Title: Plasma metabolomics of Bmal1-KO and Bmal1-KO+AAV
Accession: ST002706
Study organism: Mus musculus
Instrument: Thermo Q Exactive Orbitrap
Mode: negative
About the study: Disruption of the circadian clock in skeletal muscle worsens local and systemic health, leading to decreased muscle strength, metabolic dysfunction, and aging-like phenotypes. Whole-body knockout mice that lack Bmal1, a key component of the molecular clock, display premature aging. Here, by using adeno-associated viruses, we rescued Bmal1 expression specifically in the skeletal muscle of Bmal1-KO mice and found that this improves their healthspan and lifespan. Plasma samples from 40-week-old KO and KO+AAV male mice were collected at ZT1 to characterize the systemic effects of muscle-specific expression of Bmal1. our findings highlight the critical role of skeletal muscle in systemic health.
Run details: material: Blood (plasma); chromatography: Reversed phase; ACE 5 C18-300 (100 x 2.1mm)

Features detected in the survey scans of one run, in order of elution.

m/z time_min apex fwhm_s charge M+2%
425.032 1.32 1.6e5 1 - -
481.068 1.32 1.6e5 3 - -
459.086 1.32 1.4e5 2 - -
188.055 1.32 8.7e4 1 - -
135.030 1.32 2.3e5 2 - -
115.020 1.32 1.5e5 5 - -
92.031 1.33 2.1e5 4 - -
229.051 1.33 1.6e5 1 - -
232.974 1.33 2.6e5 6 - -
247.030 1.33 1.9e5 4 - -
121.014 1.33 1.5e5 3 - -
118.998 1.33 8.7e4 2 - -
126.998 1.34 7.4e5 2 - -
88.953 1.34 6.3e5 3 - -
162.957 1.34 5.1e5 1 - -
221.012 1.34 4.7e5 5 - -
381.038 1.34 3.6e5 2 - -
224.955 1.34 2.3e5 1 - -
337.012 1.34 1.5e5 2 - -
234.983 1.34 1.4e5 3 - -
89.096 1.34 5.8e5 2 - -
231.967 1.34 1.8e5 3 - -
235.038 1.34 1.5e5 2 - -
203.014 1.34 6.1e5 7 - -
279.009 1.34 3.4e5 7 - -
307.034 1.35 4.3e5 7 - -
323.006 1.35 8.8e4 4 - -
263.008 1.35 3.4e5 12 - -
203.103 1.36 6.2e5 2 - -
287.037 1.36 2.8e5 5 - -
197.006 1.36 1.7e5 2 - -
311.046 1.36 1.1e5 2 - -
355.073 1.36 1.6e5 2 - -
299.050 1.36 1.2e5 2 - -
199.033 1.36 1.1e5 1 - -
88.938 1.37 7.5e5 1 - -
210.044 1.37 2.0e5 2 - -
114.019 1.37 1.8e5 2 - -
246.005 1.37 1.3e5 1 - -
231.048 1.37 1.3e5 2 - -
195.029 1.37 1.1e5 2 - -
169.019 1.37 1.1e5 2 - -
259.033 1.37 8.9e4 2 - -
189.004 1.37 2.9e5 2 - -
258.995 1.37 2.8e5 8 - -
167.023 1.37 2.7e5 2 - -
162.956 1.37 2.4e5 2 - -
481.068 1.37 1.1e5 4 - -
128.035 1.37 1.1e5 2 - -
126.905 1.37 1.0e5 4 - -
239.065 1.38 1.1e5 2 - -
72.992 1.38 8.7e4 7 - -
217.082 1.38 5.4e5 2 - -
303.131 1.38 1.4e5 2 - -
557.255 1.38 1.1e5 2 - -
163.061 1.38 1.0e5 3 - -
390.137 1.39 7.4e5 2 1 -
314.100 1.39 5.4e5 2 1 36
336.083 1.39 2.9e5 2 1 32
446.127 1.39 1.5e5 2 1 -
218.102 1.39 1.2e5 3 - -
459.086 1.39 9.0e4 3 - -
346.111 1.40 1.9e5 3 - -
147.018 1.40 1.5e5 3 - -
166.996 1.40 5.6e5 8 - -
202.972 1.40 2.8e5 4 - -
147.986 1.40 1.1e5 10 - -
163.025 1.40 9.3e4 4 - -
204.969 1.41 9.2e4 4 - -
224.955 1.41 1.6e5 4 - -
176.056 1.41 9.8e4 3 - -
313.018 1.41 2.1e5 3 1 -
174.040 1.42 2.9e5 4 - -
88.936 1.43 1.4e5 1 - -
299.122 1.43 1.1e5 3 - -
234.134 1.43 1.2e5 3 - -
89.046 1.43 1.1e5 6 - -
133.050 1.44 4.8e5 3 1 -
158.015 1.44 1.6e5 18 - -
172.985 1.44 1.1e5 14 - -
146.028 1.45 3.9e5 5 - -
299.085 1.45 2.4e5 3 1 -
258.042 1.46 9.4e4 4 - -
245.031 1.46 9.2e4 3 - -
233.030 1.46 2.0e5 5 1 -
347.109 1.47 3.0e5 3 1 -
293.054 1.47 2.3e5 4 - -
303.083 1.47 2.1e5 4 - -
146.046 1.48 4.7e5 5 1 -
217.119 1.48 1.6e5 4 1 -
257.077 1.48 1.5e5 4 1 -
186.045 1.48 4.8e5 1 - -
221.012 1.48 2.9e5 1 - -
92.927 1.48 2.2e5 1 - -
216.036 1.48 1.5e5 1 - -
204.941 1.48 1.2e5 1 - -
160.842 1.48 1.1e5 8 - -
162.839 1.48 9.9e4 8 - -
140.035 1.49 1.1e5 3 - -
218.982 1.49 2.3e5 22 - -
91.028 1.50 2.8e5 1 - -
188.949 1.50 1.3e5 7 - -
171.041 1.51 3.9e5 4 1 -
217.029 1.52 6.5e5 3 1 -
229.082 1.52 3.5e5 4 1 -
220.976 1.52 3.7e5 3 - -
163.061 1.52 1.1e5 3 - -
372.070 1.52 8.9e4 5 - -
89.111 1.53 1.3e5 1 - -
314.100 1.53 1.2e5 2 - -
262.051 1.53 9.7e4 3 - -
328.044 1.53 2.9e5 4 - -
372.023 1.53 2.2e5 3 - -
225.061 1.53 2.7e5 20 - -
100.040 1.53 1.3e5 3 - -
322.027 1.53 1.2e5 4 - -
112.017 1.53 9.7e4 3 - -
173.020 1.53 9.6e4 3 - -
206.002 1.54 6.5e5 4 1 35
200.965 1.54 2.5e5 38 - -
157.025 1.54 2.2e5 2 - -
411.084 1.54 2.0e5 3 1 -
188.092 1.54 3.5e5 4 - -
117.019 1.54 1.6e5 5 - -
387.063 1.54 1.4e5 3 1 -
218.026 1.54 1.4e5 3 - -
232.005 1.54 1.3e5 4 - -
308.038 1.54 1.3e5 3 - -
88.936 1.54 1.2e5 2 - -
276.031 1.54 1.1e5 4 - -
308.073 1.54 1.0e5 3 - -
169.017 1.54 1.0e5 3 - -
619.153 1.54 9.5e4 2 1 25
284.018 1.54 1.8e5 4 1 -
220.939 1.54 1.8e5 7 - -
278.001 1.54 1.4e5 4 - -
164.039 1.54 1.3e5 3 - -
351.056 1.55 1.6e5 5 - -
359.070 1.55 2.0e5 4 1 -
143.035 1.55 1.3e5 23 - -
204.087 1.56 1.4e5 4 1 -
379.135 1.56 1.3e5 3 - -
195.033 1.57 6.5e5 3 1 4
173.056 1.57 5.8e5 6 1 -
287.086 1.58 1.4e5 3 1 -
181.995 1.59 2.5e5 3 - -
94.925 1.60 5.9e5 1 - -
102.956 1.60 4.3e5 1 - -
104.953 1.60 1.2e5 22 - -
221.012 1.60 8.9e4 1 - -
301.020 1.61 2.5e5 3 1 33
357.054 1.61 1.0e5 3 1 -
355.075 1.62 6.2e5 3 1 -
153.030 1.62 5.8e5 3 1 -
487.131 1.62 1.1e5 2 - -
311.049 1.62 6.5e5 4 1 -
133.014 1.62 5.7e5 4 1 1
227.103 1.62 4.8e5 4 1 -
91.028 1.62 1.3e5 2 - -
379.036 1.62 9.6e4 3 1 -
134.047 1.63 1.7e5 3 1 -
154.996 1.63 1.1e5 4 - -
223.075 1.64 1.6e5 3 1 -
224.999 1.65 1.7e5 25 - -
206.049 1.69 1.3e5 4 - -
169.011 1.69 9.5e4 4 - -
259.043 1.69 9.1e4 3 1 -
112.016 1.70 2.5e5 4 - -
111.009 1.70 1.2e5 4 - -
135.012 1.71 2.5e5 3 1 6
113.024 1.71 5.4e5 5 1 -
245.064 1.72 3.5e5 4 1 -
287.074 1.73 1.1e5 3 - -
311.098 1.73 1.0e5 3 1 -
166.014 1.73 9.3e4 5 - -
243.048 1.73 3.9e5 4 1 -
199.022 1.73 1.5e5 4 - -
217.083 1.74 1.9e5 3 1 -
144.078 1.75 6.7e5 3 1 -
139.051 1.75 3.8e5 3 1 2
212.065 1.76 1.2e5 3 1 -
238.048 1.77 2.6e5 5 1 33
285.070 1.77 1.6e5 4 1 -
231.015 1.77 8.9e4 4 1 36
130.051 1.77 5.9e5 4 1 -
332.110 1.77 4.2e5 3 1 -
265.092 1.77 1.8e5 3 1 -
292.103 1.77 4.9e5 3 1 3
278.054 1.77 4.5e5 3 1 34
202.072 1.77 4.4e5 3 1 -
241.044 1.77 3.8e5 4 - -
248.077 1.77 1.9e5 3 1 -
309.119 1.77 1.5e5 3 1 -
173.986 1.80 7.1e5 3 1 5
197.006 1.80 2.1e5 4 1 -
241.032 1.80 1.7e5 4 - -
310.096 1.80 3.5e5 4 - -
220.064 1.80 1.2e5 4 1 -
158.046 1.81 9.1e4 4 - -
113.024 1.84 6.6e5 4 1 -
243.048 1.84 2.4e5 4 1 2
199.022 1.84 1.8e5 4 1 -
115.003 1.86 8.9e4 5 - -
116.035 1.87 4.5e5 5 1 -
174.002 1.88 1.3e5 13 - -
171.041 1.89 1.7e5 3 1 6
290.088 1.90 1.8e5 6 - -
171.027 1.92 3.8e5 3 1 -
173.009 1.92 1.7e5 4 1 -
272.075 1.92 1.3e5 4 1 -
228.049 1.92 1.9e5 6 1 -
180.973 1.92 1.6e5 21 - -
215.053 1.92 1.4e5 3 1 -
350.108 1.92 8.7e4 5 1 -
178.977 1.95 2.8e5 23 - -
158.978 1.95 2.6e5 23 - -
190.928 1.95 2.2e5 23 1 -
146.938 1.95 2.1e5 23 - -
198.936 1.95 1.0e5 21 - -
240.048 1.96 4.1e5 2 1 1
185.994 1.97 2.9e5 3 1 32
264.009 1.97 1.4e5 2 - -
243.063 1.97 1.2e5 2 - -
213.012 1.97 1.1e5 2 - -
308.098 1.97 9.8e4 2 1 -
279.059 1.97 5.6e5 2 1 -
160.842 1.97 2.2e5 1 - -
162.839 1.97 2.0e5 1 - -
257.993 1.97 1.2e5 3 - -
138.019 1.97 1.0e5 3 - -
165.005 1.97 4.1e5 2 - -
253.907 1.97 9.3e4 1 - -
147.030 1.98 3.6e5 3 1 -
220.028 1.98 1.0e5 2 - -
257.077 1.98 2.7e5 2 1 -
253.092 1.98 7.8e5 3 1 -
386.033 1.98 9.0e4 2 - -
508.055 1.99 1.4e5 2 1 -
296.063 1.99 4.5e5 3 1 -
167.244 2.01 2.2e5 3 - -
166.800 2.01 1.0e5 3 - -
166.013 2.01 5.8e5 4 - -
547.040 2.01 4.6e5 4 - -
264.988 2.01 4.3e5 4 - -
90.027 2.01 2.6e5 8 - -
166.794 2.01 2.6e5 2 - -
124.015 2.02 5.1e5 4 - -
525.058 2.02 4.6e5 3 1 -
503.078 2.02 2.3e5 2 - -
671.102 2.02 9.7e4 2 - -
257.016 2.02 7.0e5 4 - -
373.004 2.02 3.2e5 4 - -
693.087 2.02 2.0e5 2 1 -
541.023 2.02 1.8e5 3 - -
459.111 2.02 1.7e5 4 - -
556.996 2.02 9.1e4 3 - -
434.974 2.02 9.6e4 4 - -
548.041 2.03 1.0e5 4 - -
183.015 2.03 3.3e5 5 - -
229.021 2.03 1.7e5 3 - -
236.012 2.03 1.2e5 6 - -
281.001 2.03 1.2e5 5 - -
715.067 2.03 8.6e4 3 - -
419.000 2.04 1.7e5 4 - -
286.969 2.04 1.1e5 6 - -
278.998 2.04 2.3e5 5 - -
173.081 2.04 2.7e5 4 - -
425.018 2.04 1.5e5 5 - -
379.012 2.04 1.3e5 5 - -
296.978 2.05 2.6e5 6 - -
312.951 2.06 1.2e5 6 - -
288.120 2.06 9.6e4 3 - -
279.034 2.06 2.0e5 4 - -
256.990 2.06 1.3e5 3 1 -
359.049 2.06 8.9e4 2 1 -
381.029 2.06 3.5e5 3 1 -
224.979 2.06 2.6e5 4 1 30
193.024 2.06 1.2e5 4 - -
302.996 2.07 1.2e5 4 - -
203.997 2.07 6.0e5 4 1 -
215.010 2.07 1.7e5 1 - -
171.019 2.07 9.8e4 1 - -
166.051 2.08 6.5e5 4 - -
111.008 2.08 2.7e5 5 - -
213.001 2.08 1.5e5 4 - -
280.988 2.09 1.0e5 4 1 -
162.839 2.09 1.5e5 3 - -
160.842 2.10 1.8e5 3 - -
88.040 2.10 1.5e5 4 - -
259.007 2.10 1.2e5 4 1 -
198.038 2.10 2.7e5 6 - -
165.005 2.11 3.2e5 11 - -
145.062 2.11 2.0e5 4 - -
78.985 2.12 2.2e5 4 - -
208.965 2.12 1.2e5 3 - -
218.994 2.12 5.0e5 4 1 5
158.978 2.13 2.5e5 14 1 3
263.020 2.13 1.9e5 3 - -
178.977 2.14 2.9e5 14 - -
190.928 2.14 2.1e5 14 - -
313.065 2.14 1.7e5 31 - -
198.936 2.14 1.1e5 14 - -
146.983 2.14 1.1e5 12 - -
146.938 2.15 2.1e5 15 - -
174.002 2.15 9.8e4 7 - -
201.038 2.16 1.7e5 6 1 -
180.973 2.16 1.6e5 13 - -
157.012 2.17 5.3e5 13 1 -
229.082 2.18 1.1e5 4 1 -
169.048 2.19 1.8e5 4 1 -
153.067 2.19 4.6e5 3 1 -
221.054 2.19 1.4e5 3 1 -
137.058 2.19 9.4e4 3 1 -
125.022 2.20 3.8e5 4 1 -
101.024 2.20 4.7e5 6 1 -
232.046 2.22 1.5e5 7 - -
160.842 2.24 1.7e5 3 - -
162.839 2.24 1.5e5 3 1 36
214.035 2.24 9.3e4 6 - -
71.013 2.24 1.5e5 5 - -
182.991 2.25 5.5e5 4 1 2
208.072 2.25 1.0e5 3 1 -
172.962 2.25 9.2e4 4 - -
129.019 2.26 3.6e5 4 1 -
241.032 2.28 1.6e5 3 1 -
120.012 2.28 1.2e5 3 - -
215.053 2.29 5.5e5 3 1 -
90.027 2.29 2.5e5 19 - -
217.020 2.29 9.0e4 6 1 -
202.964 2.30 2.4e5 3 1 -
160.998 2.30 5.8e5 5 1 33
188.017 2.30 1.5e5 3 - -
283.103 2.30 1.1e5 4 1 -
297.056 2.30 4.3e5 3 - -
261.006 2.30 1.2e5 2 - -
349.081 2.30 9.0e4 2 1 -
291.039 2.31 3.7e5 3 1 15
275.062 2.31 1.4e5 3 1 -
359.026 2.31 9.4e4 2 - -
323.134 2.31 5.6e5 3 1 2
232.997 2.31 3.8e5 6 - -
239.014 2.31 3.3e5 6 1 -
245.043 2.31 2.2e5 3 1 -
259.998 2.31 1.7e5 3 - -
187.001 2.31 1.4e5 6 - -
215.073 2.32 6.6e5 4 1 -
175.024 2.32 4.4e5 6 1 -
214.076 2.32 1.7e5 4 - -
231.045 2.33 7.3e5 4 - -
312.108 2.33 1.4e5 4 1 -
287.045 2.33 8.6e4 4 - -
333.051 2.33 1.4e5 4 - -
318.086 2.33 1.2e5 4 - -
89.991 2.33 1.0e5 70 - -
418.140 2.33 9.6e4 4 - -
350.181 2.34 4.8e5 3 1 -
180.015 2.34 3.0e5 4 1 10
304.097 2.34 4.9e5 4 1 1
219.008 2.34 3.3e5 3 1 -
221.077 2.34 3.3e5 4 - -
191.013 2.34 2.9e5 4 1 -
255.063 2.34 2.3e5 4 1 34
276.103 2.34 2.2e5 3 - -
119.035 2.34 2.1e5 4 - -
211.049 2.34 8.7e4 3 - -
389.187 2.34 7.7e5 3 1 3
175.072 2.34 5.3e5 3 1 -
258.092 2.34 3.4e5 3 1 -
576.281 2.35 3.5e5 4 1 6
445.187 2.35 1.4e5 5 1 -
128.071 2.35 1.3e5 6 - -
276.017 2.36 2.4e5 6 - -
160.061 2.36 1.4e5 3 - -
491.193 2.36 1.3e5 5 - -
248.113 2.36 1.2e5 3 1 -
145.050 2.36 3.5e5 4 1 -
361.106 2.36 1.8e5 5 - -
144.066 2.36 8.8e4 6 - -
330.130 2.36 1.4e5 7 1 -
248.960 2.37 8.9e4 7 - -
256.116 2.37 3.5e5 5 1 -
283.163 2.37 2.5e5 5 1 -
188.046 2.37 8.7e4 5 - -
357.177 2.38 1.9e5 4 - -
165.022 2.38 9.6e4 4 - -
462.239 2.38 4.7e5 4 1 5
260.045 2.38 2.8e5 5 - -
262.059 2.38 2.3e5 5 1 33
244.067 2.38 1.4e5 6 1 -
226.083 2.39 6.2e5 4 1 -
266.062 2.39 2.7e5 6 1 -
159.030 2.39 6.9e5 28 1 -
377.150 2.39 1.6e5 3 1 -
102.956 2.39 1.5e5 7 - -
151.040 2.40 3.0e5 3 1 -
169.050 2.40 3.9e5 3 1 -
242.101 2.40 1.1e5 4 1 -
180.973 2.41 1.8e5 7 - -
174.956 2.41 4.7e5 6 - -
133.050 2.41 7.1e5 4 1 -
